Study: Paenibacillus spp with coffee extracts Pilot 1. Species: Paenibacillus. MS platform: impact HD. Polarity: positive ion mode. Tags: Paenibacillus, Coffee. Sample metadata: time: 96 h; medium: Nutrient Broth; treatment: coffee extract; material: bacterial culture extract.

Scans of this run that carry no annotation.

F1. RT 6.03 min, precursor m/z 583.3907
176.036  0.02 | 186.973  0.04 | 214.944  0.04 | 228.964  0.06
304.249  0.01 | 519.265  0.04 | 520.266  0.01 | 558.010  0.02
583.391  1.00

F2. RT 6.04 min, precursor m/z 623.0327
331.941  0.13 | 393.961  0.22 | 413.968  0.17 | 415.965  0.15
455.981  0.22 | 475.987  0.25 | 477.984  0.39 | 540.003  1.00
558.013  0.34 | 623.031  0.73

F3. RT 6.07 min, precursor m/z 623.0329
331.943  0.15 | 393.961  0.29 | 413.969  0.24 | 415.964  0.17
455.981  0.26 | 475.988  0.29 | 477.984  0.51 | 540.003  1.00
558.013  0.36 | 623.031  0.85

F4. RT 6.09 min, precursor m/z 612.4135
184.859  0.01 | 186.970  0.01 | 214.947  0.02 | 228.962  0.14
229.967  0.01 | 268.979  0.01 | 292.950  0.01 | 609.357  0.01
612.412  1.00

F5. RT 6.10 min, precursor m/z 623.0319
331.942  0.13 | 351.950  0.13 | 393.962  0.27 | 413.970  0.20
455.982  0.19 | 475.989  0.25 | 477.984  0.36 | 540.003  1.00
558.014  0.34 | 623.031  0.73

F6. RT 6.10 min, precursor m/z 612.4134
172.951  0.01 | 186.971  0.01 | 214.944  0.03 | 228.964  0.12
230.934  0.01 | 609.340  0.01 | 612.413  1.00

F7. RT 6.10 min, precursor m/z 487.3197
90.939  0.02 | 104.957  0.11 | 128.921  0.03 | 172.954  0.04
175.009  0.02 | 184.863  0.03 | 186.970  0.08 | 244.934  0.02
268.982  0.04 | 487.319  1.00

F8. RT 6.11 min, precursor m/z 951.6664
64.934  0.01 | 228.964  0.01 | 949.404  0.01 | 951.667  1.00

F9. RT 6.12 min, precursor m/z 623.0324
331.941  0.15 | 393.961  0.25 | 413.970  0.16 | 415.964  0.11
455.980  0.22 | 475.989  0.22 | 477.984  0.41 | 540.003  1.00
558.014  0.27 | 623.032  0.71

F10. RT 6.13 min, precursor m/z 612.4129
186.970  0.01 | 214.945  0.02 | 224.859  0.01 | 228.964  0.10
229.968  0.01 | 230.940  0.01 | 266.876  0.01 | 268.982  0.01
378.963  0.01 | 612.412  1.00

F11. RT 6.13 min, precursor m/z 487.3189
104.957  0.14 | 128.922  0.02 | 172.953  0.05 | 176.040  0.03
184.865  0.05 | 186.970  0.16 | 195.065  0.03 | 254.965  0.04
268.984  0.03 | 487.319  1.00

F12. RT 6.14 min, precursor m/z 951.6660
228.961  0.01 | 425.196  0.01 | 951.665  1.00

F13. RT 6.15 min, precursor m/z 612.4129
104.956  0.01 | 128.920  0.01 | 186.971  0.02 | 214.947  0.03
228.963  0.09 | 262.848  0.01 | 301.196  0.03 | 465.210  0.01
582.387  0.01 | 612.413  1.00

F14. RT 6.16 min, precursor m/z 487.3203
104.956  0.09 | 172.954  0.11 | 186.969  0.28 | 228.965  0.05
254.965  0.10 | 266.161  0.03 | 266.876  0.04 | 268.983  0.06
323.147  0.03 | 487.319  1.00

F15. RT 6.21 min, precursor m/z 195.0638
83.021  0.07 | 109.004  0.05 | 110.036  0.24 | 123.009  0.15
138.035  1.00 | 139.038  0.05 | 195.063  0.31

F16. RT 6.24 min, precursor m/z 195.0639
83.021  0.06 | 109.004  0.08 | 110.036  0.24 | 123.010  0.16
138.035  1.00 | 195.064  0.23

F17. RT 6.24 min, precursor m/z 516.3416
104.957  0.03 | 123.084  0.02 | 186.971  0.09 | 214.945  0.02
228.961  0.03 | 268.981  0.04 | 444.377  0.02 | 446.397  0.02
495.820  0.02 | 516.342  1.00

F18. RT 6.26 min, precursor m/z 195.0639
83.020  0.07 | 109.005  0.05 | 110.036  0.27 | 123.009  0.15
138.035  1.00 | 195.063  0.22

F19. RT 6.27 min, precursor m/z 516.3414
104.957  0.05 | 123.085  0.04 | 186.970  0.09 | 228.962  0.04
268.981  0.05 | 378.324  0.02 | 444.377  0.03 | 446.395  0.03
495.817  0.02 | 516.341  1.00

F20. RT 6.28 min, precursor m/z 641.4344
117.057  0.01 | 228.961  0.06 | 266.876  0.01 | 268.985  0.01
319.104  0.01 | 641.434  1.00

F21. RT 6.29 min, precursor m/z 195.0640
83.020  0.10 | 109.004  0.07 | 110.035  0.25 | 123.009  0.19
138.035  1.00 | 195.064  0.21

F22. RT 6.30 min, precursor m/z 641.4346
184.866  0.02 | 186.975  0.02 | 188.944  0.02 | 200.929  0.02
228.964  0.08 | 641.434  1.00

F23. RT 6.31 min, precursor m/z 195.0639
83.020  0.07 | 110.036  0.30 | 123.009  0.16 | 138.035  1.00
195.064  0.28

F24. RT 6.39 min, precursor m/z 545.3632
104.956  0.05 | 123.085  0.01 | 128.922  0.01 | 186.971  0.03
214.950  0.01 | 228.963  0.05 | 381.290  0.01 | 472.413  0.01
524.344  0.01 | 545.364  1.00

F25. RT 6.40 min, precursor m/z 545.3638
104.956  0.01 | 123.083  0.01 | 184.866  0.02 | 214.944  0.01
228.964  0.06 | 248.993  0.01 | 472.408  0.01 | 524.338  0.01
543.477  0.01 | 545.362  1.00

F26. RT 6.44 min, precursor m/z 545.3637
64.934  0.02 | 104.957  0.03 | 123.083  0.04 | 172.953  0.02
184.865  0.06 | 186.972  0.04 | 228.963  0.13 | 266.876  0.04
268.980  0.02 | 545.364  1.00

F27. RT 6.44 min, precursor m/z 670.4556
184.862  0.04 | 186.972  0.02 | 195.064  0.07 | 226.856  0.02
228.962  0.06 | 266.877  0.02 | 519.259  0.19 | 520.265  0.05
622.027  0.03 | 670.458  1.00

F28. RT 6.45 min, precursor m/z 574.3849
104.956  0.03 | 123.084  0.02 | 128.922  0.01 | 184.863  0.03
186.970  0.02 | 195.065  0.01 | 228.963  0.01 | 266.874  0.01
346.772  0.01 | 574.385  1.00

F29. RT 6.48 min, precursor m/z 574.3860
128.919  0.01 | 184.861  0.01 | 186.970  0.01 | 228.963  0.01
242.830  0.01 | 266.875  0.01 | 519.263  0.01 | 553.368  0.02
554.364  0.01 | 574.385  1.00

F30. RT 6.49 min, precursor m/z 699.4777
162.049  0.01 | 175.104  0.01 | 184.863  0.01 | 186.969  0.02
228.962  0.03 | 346.780  0.01 | 519.260  0.01 | 524.477  0.01
572.659  0.01 | 699.477  1.00

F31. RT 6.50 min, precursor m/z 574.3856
104.956  0.01 | 157.094  0.01 | 184.864  0.01 | 186.970  0.01
266.872  0.01 | 329.232  0.01 | 553.367  0.01 | 553.863  0.01
571.527  0.01 | 574.385  1.00

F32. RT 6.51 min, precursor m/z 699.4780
117.059  0.01 | 175.107  0.01 | 184.862  0.01 | 186.099  0.01
228.962  0.02 | 242.829  0.01 | 519.264  0.02 | 524.472  0.03
669.953  0.01 | 699.477  1.00

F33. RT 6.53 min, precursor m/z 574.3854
184.866  0.02 | 186.971  0.01 | 214.947  0.01 | 329.232  0.02
519.261  0.01 | 553.366  0.01 | 553.857  0.01 | 571.407  0.01
572.036  0.01 | 574.385  1.00

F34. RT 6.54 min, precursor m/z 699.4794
104.957  0.01 | 228.961  0.03 | 329.230  0.01 | 346.775  0.01
389.255  0.01 | 524.469  0.01 | 574.384  0.01 | 699.477  1.00

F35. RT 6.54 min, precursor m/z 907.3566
515.192  0.01 | 907.355  1.00

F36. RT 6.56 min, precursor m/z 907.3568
515.191  0.01 | 907.356  1.00

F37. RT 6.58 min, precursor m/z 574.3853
104.958  0.04 | 123.082  0.04 | 184.865  0.07 | 186.970  0.04
329.232  0.12 | 330.232  0.03 | 493.242  0.04 | 571.416  0.18
572.428  0.08 | 574.385  1.00

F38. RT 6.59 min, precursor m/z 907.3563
515.191  0.01 | 907.356  1.00

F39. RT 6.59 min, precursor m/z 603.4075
157.096  0.01 | 195.067  0.01 | 228.961  0.02 | 519.258  0.11
520.263  0.04 | 599.911  0.01 | 601.410  0.01 | 601.472  0.01
601.554  0.01 | 603.407  1.00

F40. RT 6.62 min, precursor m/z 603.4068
157.094  0.01 | 329.228  0.01 | 346.776  0.01 | 519.259  0.10
520.259  0.03 | 582.386  0.01 | 599.902  0.01 | 600.400  0.01
601.472  0.01 | 603.407  1.00

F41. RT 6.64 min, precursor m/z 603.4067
157.095  0.01 | 184.865  0.01 | 186.970  0.01 | 228.964  0.01
519.258  0.11 | 520.262  0.03 | 582.878  0.01 | 599.907  0.01
600.403  0.01 | 603.406  1.00

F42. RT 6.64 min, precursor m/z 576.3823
184.862  0.02 | 186.971  0.03 | 329.232  0.04 | 346.772  0.01
413.256  0.05 | 519.254  0.02 | 573.529  0.04 | 574.390  0.04
574.531  0.02 | 576.382  1.00

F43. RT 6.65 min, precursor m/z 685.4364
184.863  0.04 | 228.962  0.02 | 346.780  0.02 | 519.255  0.11
520.262  0.02 | 598.398  0.02 | 603.406  0.05 | 603.910  0.04
683.430  0.02 | 685.437  1.00

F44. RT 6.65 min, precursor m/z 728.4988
117.057  0.02 | 194.979  0.05 | 228.962  0.03 | 254.960  0.01
537.486  0.02 | 591.492  0.02 | 685.437  0.36 | 686.441  0.16
687.443  0.04 | 728.499  1.00

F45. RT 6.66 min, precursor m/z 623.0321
393.963  0.19 | 415.965  0.14 | 455.981  0.22 | 475.991  0.21
477.984  0.37 | 540.003  1.00 | 558.014  0.31 | 620.410  0.30
620.910  0.23 | 623.031  0.73

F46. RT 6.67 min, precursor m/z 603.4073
104.957  0.01 | 184.863  0.01 | 186.970  0.01 | 228.964  0.01
346.782  0.01 | 519.258  0.17 | 520.263  0.04 | 521.264  0.01
532.357  0.02 | 603.406  1.00

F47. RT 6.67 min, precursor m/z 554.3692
104.956  0.02 | 184.864  0.06 | 186.969  0.02 | 228.966  0.03
266.874  0.04 | 346.775  0.03 | 413.251  0.04 | 510.335  0.02
551.628  0.02 | 554.368  1.00

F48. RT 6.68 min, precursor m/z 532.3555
123.084  0.05 | 184.864  0.07 | 228.962  0.04 | 346.778  0.02
392.345  0.03 | 458.394  0.07 | 459.395  0.02 | 460.403  0.02
495.295  0.06 | 532.354  1.00

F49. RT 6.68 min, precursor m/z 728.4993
184.865  0.02 | 186.968  0.03 | 194.978  0.07 | 228.964  0.02
591.491  0.03 | 685.436  0.45 | 686.441  0.23 | 687.448  0.03
728.499  1.00

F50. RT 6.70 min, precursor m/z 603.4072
104.956  0.03 | 184.865  0.03 | 186.971  0.05 | 228.964  0.05
308.865  0.03 | 346.776  0.03 | 519.258  0.46 | 520.261  0.17
599.906  0.03 | 603.407  1.00

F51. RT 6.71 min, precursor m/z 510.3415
104.956  0.12 | 156.958  0.03 | 172.954  0.03 | 184.864  0.11
186.972  0.08 | 214.947  0.04 | 266.875  0.06 | 346.775  0.04
508.332  0.03 | 510.342  1.00

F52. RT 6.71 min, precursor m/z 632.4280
132.955  0.01 | 184.862  0.01 | 186.973  0.01 | 195.064  0.01
228.964  0.02 | 346.780  0.01 | 553.304  0.01 | 611.405  0.01
629.417  0.01 | 632.429  1.00

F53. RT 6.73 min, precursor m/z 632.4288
104.957  0.01 | 184.865  0.01 | 214.948  0.01 | 228.962  0.01
346.777  0.01 | 495.299  0.01 | 611.912  0.01 | 630.391  0.01
632.429  1.00

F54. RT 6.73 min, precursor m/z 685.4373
104.957  0.02 | 184.864  0.03 | 346.776  0.01 | 519.258  0.07
520.260  0.02 | 631.415  0.01 | 654.442  0.03 | 654.943  0.01
683.460  0.03 | 685.437  1.00

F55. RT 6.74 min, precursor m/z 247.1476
80.908  0.09 | 83.021  0.06 | 107.027  0.08 | 124.054  1.00
125.059  0.10 | 148.057  0.44 | 165.086  0.09 | 166.980  0.06
184.864  0.16 | 214.821  0.06

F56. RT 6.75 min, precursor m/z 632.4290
104.954  0.01 | 157.095  0.01 | 184.865  0.02 | 186.971  0.01
611.412  0.01 | 611.906  0.01 | 629.406  0.01 | 629.749  0.01
632.428  1.00

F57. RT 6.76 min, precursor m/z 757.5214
117.054  0.01 | 184.864  0.01 | 215.123  0.01 | 228.963  0.02
413.260  0.02 | 414.267  0.01 | 615.583  0.01 | 686.437  0.01
754.469  0.02 | 757.521  1.00

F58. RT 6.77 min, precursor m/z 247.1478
80.909  0.11 | 107.024  0.05 | 124.054  1.00 | 125.058  0.06
148.057  0.24 | 149.061  0.05 | 154.044  0.06 | 165.085  0.06
184.864  0.13

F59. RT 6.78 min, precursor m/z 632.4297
157.094  0.01 | 184.864  0.01 | 346.784  0.01 | 629.419  0.01
629.754  0.01 | 632.429  1.00

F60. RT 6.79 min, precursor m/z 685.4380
163.983  0.01 | 184.862  0.02 | 228.964  0.01 | 346.773  0.01
421.124  0.01 | 446.707  0.01 | 519.258  0.07 | 520.264  0.02
683.466  0.06 | 685.437  1.00

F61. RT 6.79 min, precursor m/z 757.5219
184.861  0.01 | 198.952  0.02 | 228.961  0.02 | 308.864  0.01
346.770  0.02 | 632.418  0.02 | 661.945  0.01 | 686.445  0.01
754.466  0.02 | 757.521  1.00

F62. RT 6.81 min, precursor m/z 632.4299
184.864  0.02 | 186.969  0.02 | 228.965  0.01 | 242.827  0.01
266.877  0.01 | 284.801  0.01 | 346.778  0.02 | 611.396  0.01
629.421  0.01 | 632.430  1.00

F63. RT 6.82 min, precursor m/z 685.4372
104.958  0.01 | 184.864  0.03 | 186.972  0.02 | 228.964  0.01
346.781  0.01 | 421.123  0.01 | 519.260  0.07 | 520.261  0.02
683.465  0.10 | 685.437  1.00

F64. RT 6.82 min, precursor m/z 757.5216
184.863  0.02 | 186.968  0.02 | 214.944  0.01 | 591.501  0.02
662.455  0.02 | 685.442  0.01 | 686.429  0.03 | 687.449  0.02
754.480  0.03 | 757.521  1.00

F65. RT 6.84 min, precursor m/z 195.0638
83.020  0.05 | 109.005  0.05 | 110.035  0.22 | 123.010  0.14
138.035  1.00 | 195.063  0.34

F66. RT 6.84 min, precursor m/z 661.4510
184.863  0.02 | 186.970  0.01 | 266.878  0.01 | 284.800  0.01
495.255  0.01 | 519.257  0.03 | 551.318  0.01 | 607.388  0.01
632.421  0.01 | 661.449  1.00

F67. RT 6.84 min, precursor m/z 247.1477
107.024  0.04 | 124.054  1.00 | 148.058  0.21 | 165.087  0.06
184.862  0.10

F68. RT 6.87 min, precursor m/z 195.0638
83.020  0.05 | 109.004  0.05 | 110.036  0.22 | 123.010  0.16
138.035  1.00 | 195.064  0.28

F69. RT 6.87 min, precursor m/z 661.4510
157.094  0.01 | 184.867  0.01 | 228.964  0.01 | 266.873  0.01
346.781  0.01 | 495.263  0.01 | 519.260  0.01 | 551.328  0.01
640.423  0.01 | 661.450  1.00

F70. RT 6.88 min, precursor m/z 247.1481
98.023  0.05 | 107.025  0.14 | 124.054  1.00 | 125.054  0.11
148.058  0.34 | 149.058  0.06 | 154.045  0.05 | 165.087  0.08
184.863  0.20

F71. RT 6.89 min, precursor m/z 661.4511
157.094  0.01 | 184.864  0.02 | 228.965  0.01 | 266.874  0.01
495.260  0.01 | 519.261  0.01 | 551.322  0.01 | 607.387  0.01
640.934  0.01 | 661.450  1.00

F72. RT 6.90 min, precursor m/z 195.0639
83.022  0.06 | 109.004  0.07 | 110.036  0.19 | 123.009  0.10
138.035  1.00 | 195.064  0.31

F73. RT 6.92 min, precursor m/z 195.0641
83.020  0.09 | 109.004  0.07 | 110.036  0.19 | 123.009  0.16
138.035  1.00 | 195.065  0.22

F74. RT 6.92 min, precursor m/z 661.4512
104.958  0.01 | 184.864  0.01 | 186.972  0.01 | 346.780  0.01
495.259  0.01 | 519.257  0.01 | 640.433  0.01 | 658.764  0.01
659.441  0.01 | 661.451  1.00

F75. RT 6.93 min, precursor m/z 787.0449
104.958  0.02 | 184.865  0.03 | 228.966  0.02 | 366.810  0.02
519.253  0.02 | 563.370  0.02 | 757.517  0.02 | 785.167  0.02
785.532  0.12 | 787.045  1.00

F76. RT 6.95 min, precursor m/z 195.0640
109.004  0.04 | 110.037  0.23 | 123.010  0.15 | 138.035  1.00
195.064  0.29

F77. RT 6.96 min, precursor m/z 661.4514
184.862  0.04 | 228.960  0.03 | 268.980  0.02 | 284.798  0.02
348.884  0.02 | 495.265  0.02 | 519.258  0.05 | 551.332  0.04
659.102  0.02 | 661.450  1.00

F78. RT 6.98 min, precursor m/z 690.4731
104.955  0.01 | 184.863  0.02 | 228.964  0.02 | 268.981  0.01
661.452  0.01 | 669.453  0.01 | 686.452  0.02 | 687.443  0.16
688.456  0.02 | 690.473  1.00

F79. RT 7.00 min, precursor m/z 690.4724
157.098  0.01 | 184.864  0.02 | 186.969  0.01 | 228.961  0.02
519.250  0.01 | 669.451  0.01 | 686.442  0.02 | 687.443  0.12
688.454  0.01 | 690.473  1.00

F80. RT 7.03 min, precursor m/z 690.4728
157.095  0.01 | 184.865  0.01 | 186.970  0.01 | 228.962  0.02
346.784  0.01 | 669.450  0.01 | 686.438  0.01 | 687.445  0.10
688.446  0.03 | 690.472  1.00

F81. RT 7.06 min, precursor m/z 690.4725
104.954  0.01 | 184.865  0.02 | 186.969  0.01 | 228.964  0.01
686.449  0.03 | 687.443  0.18 | 688.451  0.05 | 690.472  1.00

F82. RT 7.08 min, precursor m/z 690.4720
104.955  0.02 | 184.862  0.02 | 186.974  0.01 | 266.877  0.02
284.805  0.01 | 346.775  0.01 | 686.441  0.03 | 687.444  0.25
688.450  0.06 | 690.472  1.00

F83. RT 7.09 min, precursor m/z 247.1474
80.905  0.07 | 107.024  0.09 | 124.054  1.00 | 125.056  0.04
148.057  0.30 | 165.087  0.07 | 166.982  0.05 | 184.864  0.11

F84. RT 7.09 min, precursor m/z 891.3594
184.864  0.01 | 415.138  0.05 | 416.137  0.02 | 499.191  0.01
587.540  0.01 | 815.552  0.01 | 816.561  0.01 | 889.108  0.02
889.599  0.01 | 891.359  1.00

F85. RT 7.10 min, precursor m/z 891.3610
415.133  0.06 | 416.132  0.01 | 499.191  0.01 | 816.060  0.01
825.821  0.01 | 826.078  0.01 | 851.585  0.01 | 888.615  0.01
889.114  0.01 | 891.360  1.00

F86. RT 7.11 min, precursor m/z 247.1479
83.022  0.05 | 107.024  0.08 | 124.054  1.00 | 148.057  0.22
166.981  0.05 | 184.864  0.13

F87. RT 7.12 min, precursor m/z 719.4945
157.094  0.02 | 194.978  0.02 | 228.960  0.02 | 268.986  0.02
346.776  0.01 | 519.265  0.01 | 685.444  0.01 | 717.138  0.04
717.475  0.02 | 719.494  1.00

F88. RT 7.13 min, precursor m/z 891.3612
415.137  0.06 | 416.140  0.02 | 499.201  0.01 | 500.200  0.01
825.824  0.01 | 891.361  1.00

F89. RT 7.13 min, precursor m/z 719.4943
104.957  0.01 | 157.093  0.01 | 184.865  0.03 | 186.970  0.02
346.776  0.01 | 519.260  0.01 | 716.803  0.02 | 717.146  0.03
717.458  0.01 | 719.494  1.00

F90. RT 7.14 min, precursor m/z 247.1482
80.907  0.05 | 107.025  0.09 | 124.054  1.00 | 125.056  0.05
148.057  0.25 | 154.045  0.04 | 165.086  0.06 | 184.864  0.13

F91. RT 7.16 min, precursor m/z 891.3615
184.865  0.01 | 186.971  0.01 | 228.962  0.01 | 415.138  0.07
416.136  0.01 | 499.195  0.01 | 500.216  0.01 | 825.833  0.01
889.114  0.01 | 891.361  1.00

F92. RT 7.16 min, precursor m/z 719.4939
186.971  0.02 | 194.977  0.02 | 266.876  0.01 | 346.777  0.01
446.708  0.01 | 607.390  0.01 | 685.434  0.01 | 717.153  0.01
717.467  0.01 | 719.493  1.00

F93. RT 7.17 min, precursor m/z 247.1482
107.024  0.11 | 124.054  1.00 | 125.053  0.05 | 148.057  0.21
165.085  0.05 | 166.980  0.04 | 184.864  0.06

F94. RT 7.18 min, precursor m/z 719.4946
104.956  0.02 | 184.864  0.01 | 186.969  0.02 | 228.964  0.01
254.972  0.01 | 284.803  0.01 | 685.427  0.01 | 717.426  0.01
717.490  0.02 | 719.494  1.00

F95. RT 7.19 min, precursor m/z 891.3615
184.863  0.01 | 228.963  0.02 | 284.800  0.01 | 302.811  0.01
415.139  0.06 | 499.199  0.01 | 519.258  0.01 | 854.593  0.01
888.108  0.01 | 891.361  1.00

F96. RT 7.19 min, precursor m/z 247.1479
107.025  0.08 | 120.045  0.04 | 124.054  1.00 | 125.057  0.09
148.058  0.26 | 165.086  0.08 | 184.863  0.16

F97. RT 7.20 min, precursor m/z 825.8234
99.044  0.06 | 184.861  0.09 | 228.962  0.13 | 493.324  0.07
532.019  0.08 | 685.437  0.19 | 686.443  0.17 | 729.001  0.08
800.204  0.07 | 825.824  1.00

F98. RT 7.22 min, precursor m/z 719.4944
157.096  0.02 | 186.969  0.03 | 194.981  0.01 | 228.968  0.02
254.965  0.02 | 284.798  0.02 | 459.198  0.03 | 685.445  0.02
717.152  0.02 | 719.494  1.00

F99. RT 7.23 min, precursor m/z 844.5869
685.435  0.13 | 825.566  0.04 | 825.824  0.05 | 826.073  0.08
826.327  0.05 | 826.567  0.04 | 840.583  0.10 | 840.837  0.11
841.094  0.06 | 844.586  1.00

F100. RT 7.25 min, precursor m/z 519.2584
104.956  0.10 | 123.083  0.05 | 172.954  0.03 | 176.041  0.03
184.864  0.10 | 186.970  0.04 | 444.373  0.06 | 446.392  0.05
517.476  0.04 | 519.259  1.00

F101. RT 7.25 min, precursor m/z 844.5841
186.969  0.05 | 685.437  0.12 | 825.569  0.06 | 825.821  0.07
826.073  0.12 | 840.332  0.05 | 840.831  0.06 | 841.086  0.08
841.339  0.06 | 844.586  1.00

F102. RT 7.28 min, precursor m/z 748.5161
88.074  0.03 | 186.970  0.02 | 228.964  0.02 | 268.980  0.03
519.256  0.04 | 587.548  0.04 | 685.436  0.06 | 686.438  0.02
719.499  0.02 | 748.515  1.00

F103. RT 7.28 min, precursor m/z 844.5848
685.432  0.26 | 825.572  0.10 | 825.818  0.07 | 826.073  0.08
826.318  0.08 | 826.571  0.06 | 840.579  0.14 | 840.833  0.19
841.081  0.14 | 844.585  1.00

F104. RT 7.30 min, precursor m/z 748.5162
104.956  0.02 | 157.093  0.02 | 184.862  0.02 | 228.964  0.02
268.977  0.02 | 346.776  0.02 | 519.258  0.03 | 587.552  0.02
685.443  0.04 | 748.515  1.00

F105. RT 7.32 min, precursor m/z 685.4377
104.955  0.01 | 172.952  0.01 | 184.866  0.01 | 186.970  0.01
266.877  0.01 | 334.866  0.01 | 519.256  0.05 | 520.260  0.02
685.437  1.00

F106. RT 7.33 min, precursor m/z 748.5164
104.957  0.01 | 186.969  0.01 | 194.982  0.01 | 254.967  0.01
519.253  0.03 | 520.258  0.02 | 587.549  0.02 | 685.436  0.04
746.494  0.01 | 748.515  1.00

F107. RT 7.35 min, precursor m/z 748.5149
184.865  0.03 | 186.972  0.04 | 244.932  0.02 | 254.966  0.02
268.982  0.03 | 519.261  0.04 | 587.544  0.04 | 685.432  0.07
686.437  0.03 | 748.514  1.00

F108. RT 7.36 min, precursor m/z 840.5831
748.517  0.43 | 749.015  0.31 | 749.531  0.17 | 825.572  0.21
825.815  0.34 | 826.069  0.46 | 826.320  0.30 | 826.568  0.18
837.579  0.18 | 840.588  1.00

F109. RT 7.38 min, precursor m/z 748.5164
184.865  0.04 | 186.971  0.08 | 228.963  0.09 | 254.963  0.03
268.984  0.04 | 519.255  0.13 | 520.262  0.03 | 587.543  0.07
685.439  0.18 | 748.515  1.00

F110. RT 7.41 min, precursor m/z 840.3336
686.442  0.12 | 825.559  0.15 | 825.822  0.38 | 826.078  0.37
826.323  0.17 | 836.578  0.11 | 837.079  0.29 | 837.575  0.22
838.569  0.12 | 840.334  1.00

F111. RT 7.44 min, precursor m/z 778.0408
116.110  0.03 | 186.971  0.04 | 215.143  0.03 | 228.963  0.04
252.856  0.03 | 268.980  0.05 | 392.978  0.02 | 519.260  0.03
775.523  0.03 | 778.038  1.00

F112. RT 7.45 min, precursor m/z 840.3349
686.442  0.25 | 825.569  0.25 | 825.820  0.52 | 826.071  0.29
826.325  0.29 | 836.826  0.17 | 837.083  0.19 | 838.230  0.20
838.567  0.23 | 840.333  1.00

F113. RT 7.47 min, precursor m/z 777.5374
157.095  0.03 | 172.955  0.04 | 176.041  0.02 | 184.865  0.03
228.960  0.04 | 240.948  0.02 | 268.981  0.04 | 775.171  0.02
775.522  0.03 | 777.537  1.00

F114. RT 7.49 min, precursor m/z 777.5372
104.955  0.03 | 157.093  0.03 | 186.970  0.02 | 228.960  0.03
254.962  0.03 | 268.983  0.04 | 774.851  0.04 | 775.190  0.03
775.526  0.02 | 777.537  1.00

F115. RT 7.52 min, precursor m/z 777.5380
116.111  0.07 | 186.971  0.06 | 228.963  0.05 | 254.956  0.03
266.874  0.03 | 587.560  0.03 | 774.855  0.11 | 775.181  0.09
775.539  0.03 | 777.536  1.00

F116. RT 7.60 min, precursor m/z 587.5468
104.956  0.05 | 172.953  0.03 | 184.863  0.04 | 186.971  0.04
284.802  0.01 | 519.258  0.12 | 520.259  0.05 | 521.264  0.01
585.527  0.01 | 587.548  1.00

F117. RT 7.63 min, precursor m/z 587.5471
104.955  0.02 | 123.082  0.01 | 172.955  0.02 | 176.038  0.02
184.862  0.04 | 186.970  0.04 | 254.961  0.02 | 519.258  0.16
520.257  0.05 | 587.547  1.00

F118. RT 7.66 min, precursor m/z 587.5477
104.955  0.04 | 166.982  0.01 | 172.952  0.02 | 176.039  0.02
184.865  0.03 | 186.970  0.06 | 519.256  0.16 | 520.263  0.03
585.527  0.02 | 587.547  1.00
